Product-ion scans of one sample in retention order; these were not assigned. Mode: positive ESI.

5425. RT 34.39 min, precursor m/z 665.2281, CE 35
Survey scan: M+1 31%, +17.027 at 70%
strong (>30%): 296.348 303.145 364.109 365.413 465.023 468.269 514.223 522.011 567.364 589.289 600.789 622.924 634.999 647.367 648.456 655.462
medium (5-30%): 417.021 533.427

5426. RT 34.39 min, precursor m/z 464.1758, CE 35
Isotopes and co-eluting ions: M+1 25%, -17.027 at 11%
strong (>30%): 320.392 320.997 338.923
medium (5-30%): 144.948 162.946 270.863 303.058 338.262 383.287 446.407
weak (<5%): 159.052 253.007 288.045 356.197 445.345

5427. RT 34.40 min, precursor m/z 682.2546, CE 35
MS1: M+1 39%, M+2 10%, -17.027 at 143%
strong (>30%): 512.329 624.739 657.073 664.289 665.342 670.567
medium (5-30%): 255.955 316.360 450.865 503.439 521.451 532.833 551.577 598.513 612.538 649.258 666.095 675.196

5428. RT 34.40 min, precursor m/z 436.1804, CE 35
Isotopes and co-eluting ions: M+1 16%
strong (>30%): 191.000 239.025 391.007 400.861 418.413
medium (5-30%): 131.047 149.044 173.095 221.080 295.057 400.046 417.322 419.162
weak (<5%): 229.087 268.090 310.282 369.359 426.514

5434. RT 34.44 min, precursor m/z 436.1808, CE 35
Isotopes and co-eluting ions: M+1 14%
strong (>30%): 190.929 238.257 239.015 391.279 400.825
medium (5-30%): 131.075 149.038 173.088 220.895 268.731 399.192 399.980 417.429 418.351 419.092
weak (<5%): 289.027 295.314 416.511

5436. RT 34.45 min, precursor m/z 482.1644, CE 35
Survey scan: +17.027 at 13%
strong (>30%): 464.324
medium (5-30%): 150.984 152.102 169.999 446.302 463.462
weak (<5%): 295.205 314.288 320.271 332.239 333.291 334.281

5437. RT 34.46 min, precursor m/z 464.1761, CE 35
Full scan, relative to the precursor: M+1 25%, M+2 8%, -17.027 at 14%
strong (>30%): 321.028 339.020
medium (5-30%): 144.872 162.921 270.925 303.053 319.736 320.365 338.317 383.327 428.358 446.320
weak (<5%): 191.054 267.094 284.082 302.325 356.120 429.154

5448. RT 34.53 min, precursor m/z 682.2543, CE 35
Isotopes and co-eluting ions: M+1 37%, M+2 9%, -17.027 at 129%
strong (>30%): 341.907 387.165 485.031 512.406 521.474 624.688 634.798 639.585 646.934 664.338 665.256 671.178
medium (5-30%): 316.177 360.712 404.225 452.009 486.279 533.387

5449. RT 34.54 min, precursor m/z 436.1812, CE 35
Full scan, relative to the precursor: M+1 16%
strong (>30%): 190.962 238.960 391.044 400.261 400.942 418.392
medium (5-30%): 131.043 149.004 173.108 220.994 238.192 268.971 273.204 295.004 382.396 399.115 419.036
weak (<5%): 274.099

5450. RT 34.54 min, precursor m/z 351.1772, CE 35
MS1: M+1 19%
strong (>30%): 266.086
medium (5-30%): 248.221 333.259

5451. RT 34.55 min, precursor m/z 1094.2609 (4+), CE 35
strong (>30%): 694.302 924.955 1109.495 1162.429 1507.175
medium (5-30%): 368.274 594.196 713.334 797.451 800.456 888.267 952.802 959.707 964.708 1022.590 1050.577 1305.960 1714.811

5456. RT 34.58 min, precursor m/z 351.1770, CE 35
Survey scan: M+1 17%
strong (>30%): 266.110
medium (5-30%): 248.183 333.172

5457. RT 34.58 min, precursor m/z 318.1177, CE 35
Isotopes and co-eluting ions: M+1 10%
strong (>30%): 139.040 300.797
medium (5-30%): 180.102 290.136 299.825 309.337
weak (<5%): 156.092 186.004 272.176

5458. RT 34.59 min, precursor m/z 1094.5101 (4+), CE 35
strong (>30%): 506.601 686.787 888.526 1030.952 1047.766 1076.939 1123.742 1133.576 1162.814 1181.684 1231.107 1247.451 1269.782 1304.823 1534.580 1672.610 1708.129 1742.873

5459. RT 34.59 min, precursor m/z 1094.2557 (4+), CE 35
strong (>30%): 872.543 1005.530 1269.693 1296.025 1304.852 1637.067
medium (5-30%): 568.749 686.607 931.274 932.540 1055.781 1221.056

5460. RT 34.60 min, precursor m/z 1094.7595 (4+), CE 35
strong (>30%): 787.080 814.292 875.132 888.571 1103.140 1157.237 1162.860 1167.077 1305.090 1340.804 1524.799
medium (5-30%): 752.054 830.364 1034.813 1046.849 1182.667 1302.148 1432.422

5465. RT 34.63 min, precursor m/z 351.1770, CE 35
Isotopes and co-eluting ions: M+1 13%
strong (>30%): 266.095
medium (5-30%): 248.178 333.162

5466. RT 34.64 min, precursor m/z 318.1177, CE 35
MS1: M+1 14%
strong (>30%): 138.954 300.318
medium (5-30%): 180.032 301.011 308.858
weak (<5%): 272.102 295.321

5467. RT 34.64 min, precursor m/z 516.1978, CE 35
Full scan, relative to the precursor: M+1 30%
strong (>30%): 443.298 472.294
medium (5-30%): 275.234 292.195 310.239 354.280 387.278 455.305
weak (<5%): 249.007

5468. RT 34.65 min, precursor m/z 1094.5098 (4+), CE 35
strong (>30%): 668.163 869.782 870.968 938.083 1010.549 1166.957 1169.116 1305.155 1772.215
medium (5-30%): 445.239 605.483 635.361 644.370 709.219 778.540 797.398 1327.955 1765.479

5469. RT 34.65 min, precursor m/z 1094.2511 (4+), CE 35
strong (>30%): 930.849 1043.597 1123.604 1124.249 1305.445
medium (5-30%): 621.454 679.454 737.386 864.532 965.349 966.859 1808.275

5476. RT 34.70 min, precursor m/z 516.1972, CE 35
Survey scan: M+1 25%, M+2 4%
strong (>30%): 443.282 472.303
medium (5-30%): 275.138 292.245 310.269 354.263 387.277 455.305
weak (<5%): 249.108

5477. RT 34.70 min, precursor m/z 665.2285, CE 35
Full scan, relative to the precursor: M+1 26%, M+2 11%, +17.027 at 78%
strong (>30%): 386.293 461.923 502.467 518.116 550.350 575.088 579.579 620.197 626.975 644.544 646.810 647.585
medium (5-30%): 269.291 422.295 510.329 533.267 535.204 567.448

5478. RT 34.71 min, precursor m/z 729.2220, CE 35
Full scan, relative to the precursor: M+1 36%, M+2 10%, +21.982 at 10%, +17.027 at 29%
strong (>30%): 311.222 543.628 549.296 553.244 564.795 566.052 567.154 588.541 591.296 597.218 684.756 691.117 710.341 711.430 717.824 719.507 720.964
medium (5-30%): 429.208

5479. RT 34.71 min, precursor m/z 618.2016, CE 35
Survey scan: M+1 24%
strong (>30%): 441.275 494.827 502.222 578.704 582.472 589.655 600.383
medium (5-30%): 245.084 361.874 407.258 426.310 428.423 435.144 558.322 568.725 583.565 599.174 606.490

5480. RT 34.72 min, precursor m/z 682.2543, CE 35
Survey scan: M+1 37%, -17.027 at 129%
strong (>30%): 498.317 567.272 636.335 663.662 664.466
medium (5-30%): 278.999 383.257 416.271 418.305 470.895 484.685 520.406 551.739 596.613 608.233 634.198 651.207 665.695

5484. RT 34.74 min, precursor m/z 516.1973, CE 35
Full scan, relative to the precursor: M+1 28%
strong (>30%): 443.329 472.288
medium (5-30%): 275.213 292.202 310.226 354.289 387.244 455.268
weak (<5%): 249.091

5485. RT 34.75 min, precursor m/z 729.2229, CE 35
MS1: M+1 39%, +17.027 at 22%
strong (>30%): 259.268 363.169 400.287 468.899 470.658 481.006 550.591 553.282 586.331 631.860 635.958 669.052 684.378 688.850 697.187 710.226 719.715 721.309

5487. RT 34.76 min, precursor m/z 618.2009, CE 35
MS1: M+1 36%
strong (>30%): 495.115 502.388 582.187 599.525 600.331 606.655
medium (5-30%): 435.396 453.339 491.248 496.144 516.823 542.950 548.536 554.303 557.275 564.510 574.058 587.390

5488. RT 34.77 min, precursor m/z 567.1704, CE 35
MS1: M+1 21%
strong (>30%): 315.096 405.300 531.015 548.515 549.475
medium (5-30%): 297.244 311.076 389.172 404.223 434.715 437.336 459.135 465.434 504.505 521.770 523.701 547.024 557.624

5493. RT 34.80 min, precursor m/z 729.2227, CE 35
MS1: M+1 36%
strong (>30%): 246.940 282.298 349.218 439.091 462.340 489.383 529.384 550.534 567.438 599.249 631.985 667.549 678.451 685.105 703.021 708.454 711.238 719.717

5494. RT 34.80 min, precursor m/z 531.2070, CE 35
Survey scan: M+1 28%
strong (>30%): 162.937 237.124 398.805 513.374
medium (5-30%): 234.105 368.662 369.339 380.326 399.423 402.129 418.898 466.860 468.496 484.878 486.907 490.479 495.244 497.354

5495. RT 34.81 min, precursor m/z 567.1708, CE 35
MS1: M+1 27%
strong (>30%): 236.994 405.049 435.063 530.956 549.435
medium (5-30%): 273.020 314.996 369.372 399.065 417.371 420.866 423.148 429.078 433.431 459.163 531.635 532.353 548.345

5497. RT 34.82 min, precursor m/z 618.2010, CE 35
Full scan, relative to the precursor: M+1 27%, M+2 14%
strong (>30%): 452.896 486.490 489.134 494.931 495.587 502.253 531.433 553.743 582.427 589.145 590.106 598.923 600.141
medium (5-30%): 361.832 441.410 471.289 561.972 604.122

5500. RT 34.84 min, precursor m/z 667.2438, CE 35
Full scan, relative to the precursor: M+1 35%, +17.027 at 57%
strong (>30%): 486.764 504.954 527.434 610.438 635.823 649.276
medium (5-30%): 197.179 316.113 340.249 407.276 469.251 470.882 487.763 491.513 581.711 596.539 604.188 627.513

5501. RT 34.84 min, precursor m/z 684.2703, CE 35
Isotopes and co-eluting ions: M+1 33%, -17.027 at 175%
strong (>30%): 666.289 667.087
medium (5-30%): 324.919 343.176 487.009 498.745 499.431 519.112 521.976 554.548 568.289 594.304 624.839 626.214 629.874 636.062 665.353 671.618

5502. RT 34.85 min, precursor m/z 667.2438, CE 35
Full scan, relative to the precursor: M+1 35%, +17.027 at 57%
strong (>30%): 281.845 311.305 382.344 458.197 492.657 499.548 506.445 530.279 536.050 567.639 572.853 573.629 593.335 614.382 621.503 636.063 645.695
medium (5-30%): 367.368

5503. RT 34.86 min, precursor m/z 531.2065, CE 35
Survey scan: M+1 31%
strong (>30%): 162.992 237.128 399.222
medium (5-30%): 160.922 201.063 355.265 365.303 369.276 393.140 398.155 401.760 456.287 484.913 487.439 512.289 513.334
weak (<5%): 381.147 483.233

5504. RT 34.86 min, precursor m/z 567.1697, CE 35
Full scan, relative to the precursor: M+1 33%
strong (>30%): 398.826 405.164 435.157 531.067 549.235
medium (5-30%): 273.181 343.153 369.267 387.041 391.384 417.175 434.427 444.392 493.939 520.519 529.233 531.860 548.550

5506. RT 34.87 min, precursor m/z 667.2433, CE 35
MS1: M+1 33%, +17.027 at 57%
strong (>30%): 425.945 469.455 516.690 537.210 543.320 544.513 558.960 567.984 582.073 601.427 615.212 619.428 622.424 630.345 636.187 639.352 648.461 649.461

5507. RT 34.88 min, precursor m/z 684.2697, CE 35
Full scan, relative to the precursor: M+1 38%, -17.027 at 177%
strong (>30%): 343.044 504.719 666.780
medium (5-30%): 325.154 342.423 486.747 522.207 570.306 613.606 625.168 636.649 646.580 665.658
weak (<5%): 518.475 521.317 554.325 647.721 671.971

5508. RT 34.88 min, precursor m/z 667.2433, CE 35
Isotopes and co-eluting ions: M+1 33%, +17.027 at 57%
strong (>30%): 194.952 221.010 401.372 432.404 455.164 458.430 487.537 536.412 552.467 611.625 632.342 635.904 650.028
medium (5-30%): 352.228 382.447 488.962 553.293 610.742

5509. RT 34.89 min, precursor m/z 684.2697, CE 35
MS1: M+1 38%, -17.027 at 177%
strong (>30%): 342.790 666.656
medium (5-30%): 384.907 481.230 504.367 505.063 509.280 522.358 523.259 561.550 618.696 646.417 649.553 667.416 673.895
weak (<5%): 539.122 567.394 636.152

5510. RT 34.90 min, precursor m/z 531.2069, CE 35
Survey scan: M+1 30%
strong (>30%): 163.028 237.130 399.214 513.286
medium (5-30%): 160.830 201.178 279.288 301.279 351.069 355.392 368.651 369.448 468.394 471.363 488.312 495.279 509.359 512.392

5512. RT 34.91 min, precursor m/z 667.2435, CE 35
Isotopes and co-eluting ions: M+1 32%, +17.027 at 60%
strong (>30%): 342.684 649.251
medium (5-30%): 249.802 277.901 362.670 381.207 384.352 528.877 532.170 538.223 562.507 581.459 584.350 636.493 644.464 648.403 650.475 657.902

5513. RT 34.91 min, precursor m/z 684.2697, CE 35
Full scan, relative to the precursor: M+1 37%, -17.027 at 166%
strong (>30%): 342.837 504.446 666.969
medium (5-30%): 486.865 533.369 616.011 665.461 666.307
weak (<5%): 324.844 442.159 507.190 544.157 555.262 609.633 625.185 654.062

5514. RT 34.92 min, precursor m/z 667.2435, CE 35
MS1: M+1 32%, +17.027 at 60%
strong (>30%): 244.071 364.210 382.116 414.907 445.662 458.717 514.405 520.471 535.709 577.856 580.294 608.013 631.556 636.485 649.309 650.247
medium (5-30%): 436.463 551.076

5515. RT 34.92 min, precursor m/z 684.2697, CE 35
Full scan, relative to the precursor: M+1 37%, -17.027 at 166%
strong (>30%): 625.058 666.730 667.842
medium (5-30%): 268.064 284.294 402.063 477.161 486.909 492.549 504.021 509.275 534.375 548.482 569.331 619.392 659.170 666.125 671.026

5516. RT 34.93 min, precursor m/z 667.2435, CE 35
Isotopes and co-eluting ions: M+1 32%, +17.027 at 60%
strong (>30%): 421.244 458.329 506.040 539.434 540.262 544.338 558.903 577.955 583.344 605.530 619.651 630.188 636.055 637.969 650.300 651.535 655.544 659.632

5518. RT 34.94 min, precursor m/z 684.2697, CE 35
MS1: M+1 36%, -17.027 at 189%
strong (>30%): 342.764 666.653
medium (5-30%): 284.221 325.058 504.291 504.927 509.422 566.377 570.528 623.484 624.231 625.285 636.343 648.238 649.566 667.603 668.350
weak (<5%): 523.459

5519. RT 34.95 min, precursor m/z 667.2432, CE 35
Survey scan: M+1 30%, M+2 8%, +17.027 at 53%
strong (>30%): 365.292 629.913 636.135 651.541 659.084 660.156
medium (5-30%): 280.147 364.250 385.703 424.851 459.412 531.065 548.618 562.854 578.762 588.135 590.426 650.651

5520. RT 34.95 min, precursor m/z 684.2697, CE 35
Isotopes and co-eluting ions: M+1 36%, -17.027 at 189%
strong (>30%): 638.222 667.647 668.387
medium (5-30%): 284.137 329.313 373.342 472.200 486.301 506.564 543.251 596.440 597.418 610.546 611.166 632.298 649.102 650.316 664.617

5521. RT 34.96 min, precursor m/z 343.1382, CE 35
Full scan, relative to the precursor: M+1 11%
strong (>30%): 139.090 181.055 324.320 325.144 325.873
medium (5-30%): 150.974 153.091 162.848 163.841 205.208 223.050 243.228 297.202 334.008
weak (<5%): 237.999 265.117 298.304 307.297

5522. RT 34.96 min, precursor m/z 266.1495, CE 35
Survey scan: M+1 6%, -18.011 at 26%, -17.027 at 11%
strong (>30%): 248.161

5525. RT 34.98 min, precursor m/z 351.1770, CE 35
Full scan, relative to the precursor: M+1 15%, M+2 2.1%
strong (>30%): 266.094
medium (5-30%): 248.147 333.253

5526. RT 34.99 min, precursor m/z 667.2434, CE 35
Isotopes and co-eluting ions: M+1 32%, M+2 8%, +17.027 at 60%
strong (>30%): 357.093 421.290 458.360 619.177 630.144 635.774 651.299
medium (5-30%): 360.333 459.419 507.251 553.359 559.327 589.261 591.308 609.487 611.245 637.836 643.242

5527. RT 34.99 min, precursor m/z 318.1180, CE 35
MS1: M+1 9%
strong (>30%): 138.959 300.687
medium (5-30%): 179.985 299.093 308.875
weak (<5%): 120.946 187.145 258.098 272.158 290.122 299.780

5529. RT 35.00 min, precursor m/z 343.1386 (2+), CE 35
strong (>30%): 139.072 162.958 180.989 324.585 325.276
medium (5-30%): 124.998 134.962 150.953 163.991 223.096 243.204 282.919 297.387 306.938 314.395 315.447 325.989 334.112

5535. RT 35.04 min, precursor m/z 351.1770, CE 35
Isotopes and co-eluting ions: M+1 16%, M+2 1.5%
strong (>30%): 266.100
medium (5-30%): 248.199 333.200

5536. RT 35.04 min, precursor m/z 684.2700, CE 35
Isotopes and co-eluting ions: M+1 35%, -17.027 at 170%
strong (>30%): 284.305 638.152 650.143 667.806 668.489
medium (5-30%): 300.166 310.090 343.071 362.073 470.569 472.191 485.424 506.022 525.251 554.636 566.334 605.355 646.392

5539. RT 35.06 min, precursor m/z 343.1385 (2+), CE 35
strong (>30%): 139.035 180.987 314.456 324.345 325.172
medium (5-30%): 150.975 153.028 163.082 223.207 237.107 241.092 243.170 271.952 297.115 307.090 315.267 325.828 334.261

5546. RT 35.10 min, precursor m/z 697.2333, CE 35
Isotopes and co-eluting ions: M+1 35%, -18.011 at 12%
strong (>30%): 446.368 449.386 487.412 534.934 610.593 616.719 631.309 657.490 674.421 678.736 679.520
medium (5-30%): 264.274 372.246 395.043 410.969 485.328 648.542 661.790

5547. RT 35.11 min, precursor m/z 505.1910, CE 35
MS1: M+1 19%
strong (>30%): 310.146 382.440 486.482 487.268
medium (5-30%): 311.104 343.303 358.121 364.350 376.183 405.409 433.525 443.302 445.396 467.667 469.417 485.039 495.717 496.363

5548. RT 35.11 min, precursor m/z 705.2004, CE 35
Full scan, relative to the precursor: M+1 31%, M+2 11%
strong (>30%): 543.315
medium (5-30%): 261.131 381.233 423.202 441.443 686.780 687.535
weak (<5%): 345.144 525.300

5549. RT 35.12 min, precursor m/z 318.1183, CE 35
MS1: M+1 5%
strong (>30%): 138.995 300.273
medium (5-30%): 184.001 187.095 194.107 271.970 272.978 300.891 309.022
weak (<5%): 156.130 165.934 173.026 180.138 240.121 240.936 290.349

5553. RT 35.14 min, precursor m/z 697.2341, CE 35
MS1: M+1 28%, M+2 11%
strong (>30%): 493.241 529.938 533.197 534.960 558.158 612.209 647.795 648.861 653.297 660.434 674.463 679.206
medium (5-30%): 329.156 422.175 503.691 531.476 624.689 651.401

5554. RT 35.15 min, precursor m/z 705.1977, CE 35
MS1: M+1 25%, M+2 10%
strong (>30%): 543.302
medium (5-30%): 260.961 381.162 423.210 669.215 687.486
weak (<5%): 218.983 321.390 344.936 375.412 525.457 561.277 573.389 627.353 628.896 660.854

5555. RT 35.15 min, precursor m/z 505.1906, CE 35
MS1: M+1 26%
strong (>30%): 310.232 311.232 328.836 373.273 441.100 443.871 453.822 459.281 460.304 468.009 469.079 487.256
medium (5-30%): 265.103 296.967 340.041 343.367 371.272 400.329

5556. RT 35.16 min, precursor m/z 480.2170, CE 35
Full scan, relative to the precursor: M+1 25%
strong (>30%): 181.059 351.152
medium (5-30%): 164.018 310.216 333.192 405.253 462.297
weak (<5%): 171.013 311.281 461.237

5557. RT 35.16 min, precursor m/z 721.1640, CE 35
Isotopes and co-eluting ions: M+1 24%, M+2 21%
strong (>30%): 379.105 559.217
medium (5-30%): 277.019 397.092 439.122 541.113 558.309
weak (<5%): 235.004 307.021 319.007 349.047 361.164 396.141

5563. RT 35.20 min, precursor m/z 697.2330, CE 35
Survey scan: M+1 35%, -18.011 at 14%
strong (>30%): 343.194 507.032 520.053 584.742 614.847 647.993 652.560 661.445 678.982
medium (5-30%): 495.051 520.691 566.888 594.192 612.675 635.628 638.622 663.517 673.624

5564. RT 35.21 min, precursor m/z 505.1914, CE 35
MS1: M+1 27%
strong (>30%): 343.096 382.459 405.413 459.080 486.689 487.415
medium (5-30%): 289.135 311.139 325.145 373.170 376.217 402.651 404.433 407.382 437.106 460.274 468.151 495.854

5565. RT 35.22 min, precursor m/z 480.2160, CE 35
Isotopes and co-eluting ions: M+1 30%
strong (>30%): 180.986 351.120
medium (5-30%): 163.976 171.034 205.042 310.108 333.215 405.311 462.359
weak (<5%): 349.219 461.312

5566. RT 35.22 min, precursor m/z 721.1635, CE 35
strong (>30%): 559.287
medium (5-30%): 277.032 379.156 397.194 439.025 541.201 558.524
weak (<5%): 235.072 288.971 307.140 321.247 349.040 361.127 702.764

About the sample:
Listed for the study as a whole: Petroselinum crispum, blank sample
Acquired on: LTQ-FT (Thermo Fisher Scientific)
Sample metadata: organism: Petroselinum crispum; treatment: cultivation shelf grown, 34S labeled; cultivar: Paramount; tissue: root
Study: LC-MS analysis of parsley
